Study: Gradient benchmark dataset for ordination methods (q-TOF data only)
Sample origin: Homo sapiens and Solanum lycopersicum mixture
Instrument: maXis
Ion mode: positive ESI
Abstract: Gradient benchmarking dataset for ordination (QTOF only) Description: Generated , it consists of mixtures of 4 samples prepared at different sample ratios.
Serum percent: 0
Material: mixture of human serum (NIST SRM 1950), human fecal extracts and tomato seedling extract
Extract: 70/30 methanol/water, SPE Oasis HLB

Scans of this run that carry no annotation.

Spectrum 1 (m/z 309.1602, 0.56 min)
102.0924 Th, 50
129.0277 Th, 154
131.0327 Th, 46
143.0433 Th, 48
145.0327 Th, 56
151.0372 Th, 65
160.0531 Th, 81
163.0392 Th, 100
169.0460 Th, 75
170.0784 Th, 60
171.0662 Th, 53
173.0615 Th, 71
181.0496 Th, 999
182.0530 Th, 138
183.0803 Th, 55
201.0555 Th, 78
203.0365 Th, 59
214.0594 Th, 115
215.0356 Th, 76
220.0349 Th, 78
225.0758 Th, 832
226.0830 Th, 133
227.0755 Th, 62
231.0663 Th, 417
232.0671 Th, 90
242.0246 Th, 56
242.0555 Th, 126
249.0934 Th, 59
259.0574 Th, 106
260.0312 Th, 61
260.0648 Th, 336
263.0754 Th, 69
274.0515 Th, 143
275.0893 Th, 886
276.0925 Th, 113
307.1631 Th, 53

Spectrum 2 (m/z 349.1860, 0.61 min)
123.0461 Th, 47
123.0781 Th, 106
124.0881 Th, 45
124.1184 Th, 48
150.0597 Th, 40
160.0764 Th, 63
181.0606 Th, 42
184.9644 Th, 42
189.0982 Th, 40
192.2082 Th, 48
206.1004 Th, 45
216.8972 Th, 43
221.0373 Th, 52
229.1301 Th, 41
247.9336 Th, 43
253.9851 Th, 43
259.1016 Th, 39
349.1846 Th, 999

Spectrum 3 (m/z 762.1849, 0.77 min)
85.0305 Th, 34
133.0534 Th, 39
149.0124 Th, 42
199.0533 Th, 37
203.0267 Th, 37
219.0145 Th, 85
229.1189 Th, 34
233.0302 Th, 41
237.0281 Th, 41
243.0909 Th, 35
271.0107 Th, 37
299.0676 Th, 36
303.0520 Th, 148
317.0880 Th, 100
331.0607 Th, 37
331.1090 Th, 82
347.0587 Th, 37
377.0199 Th, 34
413.3053 Th, 42
445.1322 Th, 42
446.0582 Th, 39
463.1409 Th, 999
464.1478 Th, 70
521.5811 Th, 37
540.0124 Th, 39
597.9700 Th, 41
602.0305 Th, 125
603.0279 Th, 45
649.1222 Th, 51
677.9637 Th, 130
695.9827 Th, 63
696.9858 Th, 52
721.9492 Th, 68
722.9491 Th, 41
739.9758 Th, 66
760.3080 Th, 35

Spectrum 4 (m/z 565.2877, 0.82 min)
157.9829 Th, 29
177.0604 Th, 32
188.0854 Th, 26
201.1278 Th, 28
201.9620 Th, 25
217.0476 Th, 34
238.0162 Th, 28
242.8708 Th, 25
250.1010 Th, 25
252.1063 Th, 27
328.9643 Th, 25
339.2210 Th, 33
347.0471 Th, 26
352.1125 Th, 29
372.8221 Th, 27
373.0495 Th, 35
393.0885 Th, 28
506.9971 Th, 34
526.7200 Th, 24
549.0789 Th, 29
565.2863 Th, 999

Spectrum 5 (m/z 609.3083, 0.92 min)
83.0878 Th, 46
85.0314 Th, 43
147.1224 Th, 36
213.1658 Th, 44
217.1203 Th, 33
217.1386 Th, 50
218.1561 Th, 33
219.0023 Th, 34
255.1031 Th, 40
284.9962 Th, 37
294.0712 Th, 43
302.9823 Th, 38
303.0506 Th, 637
304.0565 Th, 70
305.0530 Th, 39
305.1120 Th, 39
314.1187 Th, 42
325.0917 Th, 37
337.2121 Th, 39
339.2204 Th, 40
355.1856 Th, 34
359.2504 Th, 34
378.1317 Th, 37
497.8806 Th, 33
509.0740 Th, 42
593.3887 Th, 42
609.3138 Th, 999

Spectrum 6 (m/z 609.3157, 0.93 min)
127.0449 Th, 32
129.0562 Th, 32
285.1745 Th, 23
302.9917 Th, 27
303.0514 Th, 999
304.0536 Th, 106
305.0664 Th, 27
322.0900 Th, 25
340.0988 Th, 20
403.0901 Th, 27
424.0852 Th, 21
609.3104 Th, 862

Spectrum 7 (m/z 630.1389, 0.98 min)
129.0538 Th, 65
158.9988 Th, 99
185.0126 Th, 89
185.0465 Th, 40
201.0073 Th, 94
203.0278 Th, 54
215.0296 Th, 38
219.0171 Th, 227
220.0180 Th, 39
221.0243 Th, 39
237.0284 Th, 65
261.0294 Th, 39
273.0285 Th, 40
287.0428 Th, 58
303.0508 Th, 999
304.0545 Th, 183
324.0255 Th, 143
325.0354 Th, 143
331.1001 Th, 762
334.0598 Th, 79
340.9962 Th, 41
347.0629 Th, 54
359.0129 Th, 47
365.0744 Th, 41
377.0182 Th, 323
378.0277 Th, 38
395.0279 Th, 266
401.0232 Th, 56
419.0316 Th, 130
443.0234 Th, 36
476.0886 Th, 40
485.0446 Th, 138
486.0454 Th, 57
487.0872 Th, 70
503.0510 Th, 130
504.0444 Th, 38

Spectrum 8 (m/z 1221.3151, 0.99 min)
303.0516 Th, 999
304.0543 Th, 149
305.0550 Th, 21
465.1044 Th, 117
466.1045 Th, 26

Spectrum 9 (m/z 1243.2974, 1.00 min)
303.0506 Th, 100
304.0537 Th, 24
629.0522 Th, 25
633.1449 Th, 999
634.1464 Th, 290
635.1512 Th, 71
649.1111 Th, 26
951.1551 Th, 22

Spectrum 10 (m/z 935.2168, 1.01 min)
129.0546 Th, 126
147.0660 Th, 52
182.0782 Th, 57
203.0275 Th, 34
219.0192 Th, 77
220.0342 Th, 30
237.0246 Th, 48
303.0512 Th, 999
304.0545 Th, 112
305.0484 Th, 30
313.1897 Th, 29
334.0574 Th, 43
335.0667 Th, 34
347.0595 Th, 56
365.0727 Th, 60
377.0202 Th, 33
419.0351 Th, 48
465.0969 Th, 51
476.0868 Th, 74
479.1210 Th, 29
486.0575 Th, 29
503.0446 Th, 43
504.0519 Th, 37
505.0533 Th, 41
519.0207 Th, 33
630.1226 Th, 65
631.1074 Th, 162
632.0948 Th, 63
633.1385 Th, 45
648.9742 Th, 47
649.0579 Th, 59
649.1085 Th, 420
650.1141 Th, 135
651.1015 Th, 40
667.0278 Th, 29
667.1000 Th, 35

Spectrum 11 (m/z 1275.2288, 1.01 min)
234.9948 Th, 38
301.0105 Th, 32
303.0498 Th, 50
363.0416 Th, 92
416.9918 Th, 86
428.9963 Th, 55
441.0032 Th, 49
443.0095 Th, 79
447.9628 Th, 32
452.9900 Th, 50
482.9967 Th, 53
501.0206 Th, 62
502.0266 Th, 46
503.0237 Th, 101
517.0280 Th, 61
518.0209 Th, 60
519.0235 Th, 957
520.0228 Th, 218
521.0268 Th, 105
522.0385 Th, 48
633.1452 Th, 192
634.1490 Th, 65
649.1126 Th, 54
656.0077 Th, 75
657.0056 Th, 43
658.0057 Th, 999
658.9260 Th, 31
659.0082 Th, 430
659.8934 Th, 41
660.0171 Th, 97
661.0203 Th, 41
664.0963 Th, 33
665.0856 Th, 413
666.0884 Th, 158
667.0892 Th, 55
967.1068 Th, 35

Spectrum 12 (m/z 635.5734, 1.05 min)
85.0308 Th, 50
143.0000 Th, 70
177.0067 Th, 72
185.0092 Th, 75
219.0132 Th, 104
237.0251 Th, 74
244.0832 Th, 44
257.0313 Th, 65
303.0504 Th, 250
304.0460 Th, 63
324.0236 Th, 169
325.0439 Th, 109
331.0478 Th, 60
331.1033 Th, 575
332.1062 Th, 206
333.0994 Th, 43
334.0619 Th, 91
341.0104 Th, 47
355.1951 Th, 52
377.0235 Th, 182
378.0245 Th, 88
395.0286 Th, 173
396.0159 Th, 48
419.0288 Th, 63
419.1593 Th, 46
445.0315 Th, 46
487.0872 Th, 60
503.0651 Th, 106
523.2695 Th, 44
540.0021 Th, 49
558.0185 Th, 56
622.0361 Th, 446
623.0270 Th, 65
631.1066 Th, 66
633.0753 Th, 60
633.1448 Th, 999

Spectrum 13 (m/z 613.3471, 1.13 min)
128.0718 Th, 42
197.1287 Th, 32
199.0745 Th, 32
206.9720 Th, 33
282.1016 Th, 42
303.0488 Th, 934
303.9303 Th, 35
304.0511 Th, 296
305.0166 Th, 42
305.0513 Th, 58
323.7352 Th, 32
427.0403 Th, 34
476.9331 Th, 32
481.0152 Th, 35
613.3387 Th, 999

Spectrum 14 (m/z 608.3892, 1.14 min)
85.0305 Th, 60
89.0605 Th, 162
133.0602 Th, 59
161.0606 Th, 51
177.0594 Th, 85
284.9850 Th, 61
303.0520 Th, 999
304.0587 Th, 84
304.1047 Th, 53
337.1670 Th, 61
409.0099 Th, 65
591.3732 Th, 62

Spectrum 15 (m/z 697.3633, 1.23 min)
127.0446 Th, 51
133.9699 Th, 58
158.9657 Th, 37
178.1183 Th, 41
234.9831 Th, 44
235.0958 Th, 38
249.1171 Th, 37
271.9610 Th, 41
337.2073 Th, 41
374.9871 Th, 39
380.9066 Th, 39
392.1125 Th, 37
414.3456 Th, 37
447.9721 Th, 40
465.8005 Th, 37
477.1748 Th, 40
534.4571 Th, 44
582.0046 Th, 44
582.0342 Th, 50
602.0158 Th, 72
622.0245 Th, 127
657.1059 Th, 37
697.3605 Th, 999

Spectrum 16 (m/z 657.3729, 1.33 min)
199.0480 Th, 42
201.0533 Th, 153
264.0847 Th, 43
293.1108 Th, 41
323.0923 Th, 116
344.0489 Th, 49
444.1407 Th, 38
602.0059 Th, 70
605.0419 Th, 41
657.3697 Th, 999

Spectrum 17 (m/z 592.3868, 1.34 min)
97.0187 Th, 26
112.0752 Th, 91
113.0810 Th, 64
116.9656 Th, 32
133.1044 Th, 28
148.1129 Th, 25
178.0623 Th, 29
247.9117 Th, 25
253.1843 Th, 23
255.2075 Th, 60
281.2248 Th, 28
282.2280 Th, 27
287.0556 Th, 619
288.0611 Th, 65
318.9035 Th, 23
335.1639 Th, 36
359.7184 Th, 25
469.7565 Th, 22
550.6637 Th, 26
574.1826 Th, 23
574.2880 Th, 36
574.3725 Th, 999
575.3774 Th, 438
576.3840 Th, 186

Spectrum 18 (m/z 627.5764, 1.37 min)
166.9521 Th, 65
185.0119 Th, 72
201.0120 Th, 139
204.0297 Th, 61
220.0230 Th, 66
237.0335 Th, 104
283.0213 Th, 65
287.0549 Th, 385
288.0579 Th, 94
308.0512 Th, 69
325.0127 Th, 173
329.9541 Th, 68
331.9598 Th, 75
333.9608 Th, 91
361.0210 Th, 325
362.0253 Th, 98
379.0392 Th, 280
380.0376 Th, 81
456.9831 Th, 80
469.0469 Th, 98
470.0367 Th, 74
478.9855 Th, 127
479.9852 Th, 160
487.0581 Th, 135
505.0653 Th, 105
540.9658 Th, 79
542.0195 Th, 135
543.0175 Th, 74
587.2564 Th, 64
615.1434 Th, 85
622.0295 Th, 999
623.0364 Th, 152
623.9118 Th, 67
624.0349 Th, 902
625.0340 Th, 476
626.0397 Th, 102

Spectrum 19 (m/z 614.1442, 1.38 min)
85.0303 Th, 94
129.0555 Th, 102
149.0157 Th, 126
158.9966 Th, 129
163.0588 Th, 82
177.0112 Th, 78
197.0284 Th, 79
201.0066 Th, 142
207.0064 Th, 75
215.0184 Th, 93
219.0198 Th, 128
237.0309 Th, 75
286.0262 Th, 129
287.0555 Th, 542
303.0537 Th, 282
308.0308 Th, 223
309.0315 Th, 327
331.1024 Th, 999
361.0411 Th, 247
379.0051 Th, 83
379.0406 Th, 277
380.0299 Th, 75
393.9662 Th, 107
403.0284 Th, 214
468.9491 Th, 74
469.0438 Th, 102
471.0896 Th, 271
539.9975 Th, 75
562.0367 Th, 76
612.2482 Th, 76

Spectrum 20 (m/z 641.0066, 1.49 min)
167.0916 Th, 59
186.0184 Th, 50
190.0198 Th, 50
207.9366 Th, 54
266.9280 Th, 52
274.9270 Th, 61
275.9343 Th, 67
280.9675 Th, 49
299.9564 Th, 51
327.8871 Th, 54
346.0238 Th, 64
349.0846 Th, 50
351.9633 Th, 51
363.0425 Th, 51
375.1352 Th, 54
393.9634 Th, 71
409.0666 Th, 65
455.9985 Th, 124
456.9944 Th, 49
477.9928 Th, 67
517.9986 Th, 100
538.0151 Th, 92
540.0136 Th, 142
562.0161 Th, 90
563.0069 Th, 62
582.0146 Th, 93
585.7409 Th, 49
601.9033 Th, 67
602.0209 Th, 999
603.0316 Th, 194
619.9664 Th, 118
637.9581 Th, 54
637.9904 Th, 59
638.9781 Th, 67

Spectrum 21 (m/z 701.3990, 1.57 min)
197.0421 Th, 235
248.1463 Th, 186
266.1292 Th, 196
327.0900 Th, 189
622.0292 Th, 450
623.0541 Th, 179
644.0091 Th, 999
649.4850 Th, 203
695.9573 Th, 221
699.3433 Th, 256

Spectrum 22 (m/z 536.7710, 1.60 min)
84.0831 Th, 23
97.0288 Th, 32
107.0858 Th, 26
112.0765 Th, 312
113.0810 Th, 27
115.0398 Th, 39
121.1042 Th, 34
124.1133 Th, 52
127.0393 Th, 34
131.0870 Th, 31
145.0465 Th, 58
145.0992 Th, 36
147.1183 Th, 33
149.0802 Th, 25
149.0952 Th, 30
157.0996 Th, 24
161.1335 Th, 43
162.1292 Th, 37
199.1481 Th, 24
255.2110 Th, 87
273.2219 Th, 29
329.0826 Th, 24
414.3335 Th, 260
415.3381 Th, 108
456.1969 Th, 61
456.6998 Th, 23
457.2010 Th, 41
457.7071 Th, 23
461.7327 Th, 25
462.2422 Th, 32
479.1395 Th, 81
526.7472 Th, 36
527.7653 Th, 999
528.2647 Th, 617
528.7684 Th, 197
529.2767 Th, 54

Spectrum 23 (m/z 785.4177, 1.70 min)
154.0206 Th, 52
174.0784 Th, 83
216.0892 Th, 58
228.1563 Th, 55
250.0598 Th, 52
287.9658 Th, 69
446.0817 Th, 85
458.0893 Th, 55
463.1364 Th, 222
475.1094 Th, 58
482.5888 Th, 52
622.0187 Th, 99
660.0880 Th, 55
731.9838 Th, 52
785.4144 Th, 999

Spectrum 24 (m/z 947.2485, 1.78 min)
97.0268 Th, 129
121.9822 Th, 54
129.0574 Th, 58
167.0364 Th, 62
175.0380 Th, 87
191.0792 Th, 51
207.0314 Th, 105
207.0645 Th, 466
208.0719 Th, 123
219.0688 Th, 51
220.0748 Th, 50
275.0887 Th, 128
283.0667 Th, 48
303.0505 Th, 999
304.0565 Th, 120
321.0975 Th, 116
479.1086 Th, 104
506.0761 Th, 50
507.0908 Th, 410
508.1009 Th, 97
571.0980 Th, 53
592.1132 Th, 66
603.1176 Th, 249
604.1238 Th, 102
621.1240 Th, 348
622.0407 Th, 127
622.1388 Th, 73
623.0070 Th, 74
637.9942 Th, 48
639.1331 Th, 256
640.1324 Th, 104
641.1365 Th, 62
652.1212 Th, 53

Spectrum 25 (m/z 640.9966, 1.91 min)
177.0626 Th, 52
204.9776 Th, 47
207.9541 Th, 50
309.9198 Th, 54
311.9462 Th, 58
337.2119 Th, 50
393.9717 Th, 57
412.1499 Th, 43
434.9494 Th, 47
448.7624 Th, 46
455.9926 Th, 194
497.9941 Th, 50
518.0192 Th, 79
538.1588 Th, 47
540.0063 Th, 68
560.9236 Th, 44
562.0037 Th, 77
582.0225 Th, 113
583.0314 Th, 46
596.6188 Th, 53
601.9230 Th, 54
602.0231 Th, 999
603.0214 Th, 132
612.1187 Th, 42
617.9488 Th, 42
619.9663 Th, 61
637.9658 Th, 52

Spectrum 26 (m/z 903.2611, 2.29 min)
97.0294 Th, 38
98.0331 Th, 24
147.0630 Th, 24
167.0360 Th, 141
177.0556 Th, 418
178.0579 Th, 67
183.0895 Th, 20
189.0885 Th, 21
217.0835 Th, 32
227.0742 Th, 41
245.0806 Th, 48
273.0780 Th, 22
287.0552 Th, 999
288.0602 Th, 149
289.0596 Th, 58
291.0897 Th, 184
292.0880 Th, 27
303.0538 Th, 20
309.0978 Th, 36
324.9496 Th, 20
351.3246 Th, 21
383.0829 Th, 21
419.1352 Th, 26
449.1163 Th, 22
465.1226 Th, 21
487.1396 Th, 21
524.9526 Th, 21
595.0848 Th, 20
596.1141 Th, 21
622.0093 Th, 25
623.0292 Th, 37
657.5635 Th, 21
876.4497 Th, 25
900.4977 Th, 82
901.4638 Th, 42

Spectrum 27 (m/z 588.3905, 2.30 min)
138.0630 Th, 56
147.0414 Th, 50
147.1190 Th, 71
151.0313 Th, 70
160.1206 Th, 54
164.1124 Th, 54
176.1390 Th, 50
225.1621 Th, 50
231.1014 Th, 52
239.0462 Th, 56
243.1239 Th, 50
253.1971 Th, 48
265.1222 Th, 58
267.9427 Th, 72
268.9301 Th, 48
271.2070 Th, 84
283.1090 Th, 63
311.0393 Th, 56
331.9607 Th, 130
393.2153 Th, 65
393.9736 Th, 52
397.1658 Th, 73
402.9571 Th, 50
430.8694 Th, 60
434.2614 Th, 51
455.9756 Th, 54
475.9949 Th, 82
550.3655 Th, 50
558.0136 Th, 211
559.0180 Th, 85
569.3834 Th, 51
570.3868 Th, 86
572.3616 Th, 59
586.3803 Th, 157
586.7846 Th, 52
588.3893 Th, 999

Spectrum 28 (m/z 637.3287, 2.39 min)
271.1523 Th, 26
293.0693 Th, 25
323.0876 Th, 24
339.2243 Th, 30
343.1659 Th, 360
344.1738 Th, 999
345.1795 Th, 146
346.1783 Th, 38
357.1391 Th, 25
460.1675 Th, 22
468.2532 Th, 40
469.1730 Th, 26
469.2555 Th, 180
470.2589 Th, 37
470.2845 Th, 49
512.2414 Th, 111
513.2445 Th, 24
582.0168 Th, 28
602.0414 Th, 82
603.0376 Th, 20
633.8423 Th, 26
634.3351 Th, 31
637.3210 Th, 257

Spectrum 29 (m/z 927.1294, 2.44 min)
125.0627 Th, 39
287.0603 Th, 52
289.1141 Th, 38
303.0549 Th, 178
304.0497 Th, 59
306.1093 Th, 999
307.1115 Th, 208
308.1125 Th, 40
309.0858 Th, 41
327.1809 Th, 46
332.1119 Th, 37
390.0815 Th, 53
430.9844 Th, 45
462.1674 Th, 39
540.0180 Th, 40
543.1097 Th, 37
557.1087 Th, 47
571.9376 Th, 46
600.6531 Th, 45
622.0369 Th, 70
642.1474 Th, 44
644.0006 Th, 88
661.1910 Th, 49
720.2731 Th, 40

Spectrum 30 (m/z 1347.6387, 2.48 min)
100.0859 Th, 71
163.0578 Th, 230
253.2042 Th, 101
254.1980 Th, 110
255.2061 Th, 401
256.2196 Th, 71
257.1885 Th, 109
271.2057 Th, 633
272.2166 Th, 107
273.2207 Th, 72
283.2379 Th, 178
284.2456 Th, 84
295.1053 Th, 266
296.1035 Th, 85
341.2698 Th, 79
381.3132 Th, 699
382.3209 Th, 272
399.3260 Th, 999
400.2782 Th, 75
400.3314 Th, 465
413.3039 Th, 398
414.3110 Th, 162
415.3191 Th, 215
417.3396 Th, 317
418.3392 Th, 159
433.2603 Th, 114
435.3524 Th, 263
513.3523 Th, 72
543.3613 Th, 146
561.3812 Th, 225
575.3511 Th, 149
576.3733 Th, 72
597.3967 Th, 211
598.3822 Th, 71
729.4456 Th, 123
759.4449 Th, 96

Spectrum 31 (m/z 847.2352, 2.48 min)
97.0296 Th, 151
105.0331 Th, 57
129.1040 Th, 50
130.0631 Th, 49
171.1152 Th, 56
227.1289 Th, 45
270.9645 Th, 44
303.0477 Th, 999
304.0540 Th, 137
314.8942 Th, 48
344.1345 Th, 54
367.0135 Th, 50
608.1942 Th, 47
730.2744 Th, 46
844.4980 Th, 46

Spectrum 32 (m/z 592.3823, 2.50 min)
84.9628 Th, 29
91.0501 Th, 33
135.1161 Th, 42
140.1057 Th, 383
141.1107 Th, 42
145.0495 Th, 84
147.1181 Th, 85
148.1208 Th, 44
158.1072 Th, 40
159.1160 Th, 56
161.1296 Th, 169
162.1369 Th, 47
164.1081 Th, 78
173.1345 Th, 72
199.1459 Th, 37
213.1660 Th, 37
253.1936 Th, 45
255.2124 Th, 999
256.2151 Th, 190
271.2032 Th, 34
273.2241 Th, 134
274.2220 Th, 41
416.3454 Th, 34
435.2747 Th, 380
436.2718 Th, 79
437.2167 Th, 37
523.7338 Th, 29
546.3887 Th, 67
547.3690 Th, 34
556.3044 Th, 31
572.3488 Th, 36
574.3718 Th, 320
575.3792 Th, 188
576.3934 Th, 49
578.4024 Th, 83
592.3832 Th, 123

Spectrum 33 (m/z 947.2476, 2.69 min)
97.0306 Th, 51
167.0336 Th, 58
167.0707 Th, 37
175.0375 Th, 49
177.0646 Th, 35
207.0667 Th, 306
209.0736 Th, 34
273.0371 Th, 81
280.0901 Th, 35
301.0338 Th, 160
302.0390 Th, 76
303.0816 Th, 63
313.0360 Th, 43
321.0983 Th, 37
327.0495 Th, 52
337.0953 Th, 33
353.0266 Th, 72
371.0419 Th, 61
423.0692 Th, 37
467.0639 Th, 45
479.0958 Th, 70
485.0636 Th, 113
507.0978 Th, 29
509.1040 Th, 98
525.0959 Th, 33
526.1108 Th, 31
603.1180 Th, 33
621.1251 Th, 138
622.1174 Th, 45
639.1356 Th, 999
640.1431 Th, 196
641.1373 Th, 70
642.1431 Th, 32
655.1487 Th, 41
943.4891 Th, 43
945.4671 Th, 33

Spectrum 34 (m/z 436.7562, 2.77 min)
97.0275 Th, 25
145.0495 Th, 26
147.1162 Th, 29
161.1327 Th, 122
255.2111 Th, 124
256.2150 Th, 28
273.2221 Th, 116
274.2242 Th, 22
398.3410 Th, 72
399.3427 Th, 24
416.3522 Th, 999
417.3556 Th, 315
418.3582 Th, 43

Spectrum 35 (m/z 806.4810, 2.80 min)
114.0926 Th, 21
127.0378 Th, 29
131.0889 Th, 24
133.0480 Th, 48
145.0494 Th, 34
207.0669 Th, 24
210.9895 Th, 21
255.2105 Th, 66
257.2177 Th, 23
260.9121 Th, 22
261.1264 Th, 23
277.9964 Th, 21
290.0073 Th, 25
295.0887 Th, 30
338.1240 Th, 21
395.1893 Th, 23
398.3350 Th, 51
416.3507 Th, 138
417.3609 Th, 25
435.2766 Th, 70
436.2737 Th, 32
450.1946 Th, 21
470.7277 Th, 26
488.3352 Th, 21
492.9038 Th, 20
528.7726 Th, 41
529.2822 Th, 39
560.3960 Th, 50
578.4030 Th, 999
579.4075 Th, 371
580.4072 Th, 64

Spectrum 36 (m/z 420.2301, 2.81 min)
126.0924 Th, 21
161.1331 Th, 58
162.1358 Th, 50
221.1102 Th, 26
235.1246 Th, 42
236.1302 Th, 29
255.2111 Th, 35
256.2138 Th, 65
273.2222 Th, 30
274.2245 Th, 61
295.1442 Th, 999
296.1482 Th, 170
399.3459 Th, 77
400.3460 Th, 27
417.3560 Th, 293
418.3584 Th, 138
420.2286 Th, 21

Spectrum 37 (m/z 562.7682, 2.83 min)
114.0923 Th, 168
161.1312 Th, 187
187.1438 Th, 67
189.0057 Th, 128
219.0169 Th, 176
222.9683 Th, 73
237.0255 Th, 452
239.0265 Th, 68
255.2139 Th, 299
261.0353 Th, 140
273.2218 Th, 148
279.0385 Th, 211
289.0102 Th, 74
313.0053 Th, 88
316.1783 Th, 71
326.6915 Th, 89
329.0875 Th, 104
345.0521 Th, 158
363.0626 Th, 318
379.0363 Th, 110
381.0667 Th, 175
389.6964 Th, 68
390.2093 Th, 146
398.3414 Th, 118
416.3522 Th, 999
417.3540 Th, 313
458.3512 Th, 86
470.7362 Th, 83
471.2329 Th, 73
495.1100 Th, 78
528.7750 Th, 355
529.2703 Th, 243
529.7681 Th, 160
536.7554 Th, 76
537.2529 Th, 139
560.4015 Th, 157

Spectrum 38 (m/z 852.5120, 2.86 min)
147.0452 Th, 8
173.0869 Th, 8
180.0928 Th, 8
189.0869 Th, 11
199.0910 Th, 10
214.1638 Th, 9
311.0479 Th, 10
341.1824 Th, 10
348.0120 Th, 10
352.1241 Th, 9
361.0695 Th, 8
380.9322 Th, 8
429.1588 Th, 8
430.3375 Th, 11
433.1508 Th, 8
578.3988 Th, 10
602.0132 Th, 12
622.0284 Th, 13
684.9289 Th, 9
820.5626 Th, 8
852.5073 Th, 999

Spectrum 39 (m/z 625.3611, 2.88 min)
344.1718 Th, 30
393.9695 Th, 35
413.9777 Th, 23
415.9731 Th, 22
455.9870 Th, 29
468.2484 Th, 78
469.2524 Th, 26
475.9932 Th, 35
477.9889 Th, 62
540.0058 Th, 144
541.0096 Th, 43
558.0175 Th, 52
593.3334 Th, 42
622.0278 Th, 999
623.0305 Th, 301

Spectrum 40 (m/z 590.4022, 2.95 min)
285.1595 Th, 22
343.1653 Th, 512
344.1725 Th, 999
345.1772 Th, 132
468.2481 Th, 163
469.2563 Th, 130
470.2622 Th, 134
590.4017 Th, 113
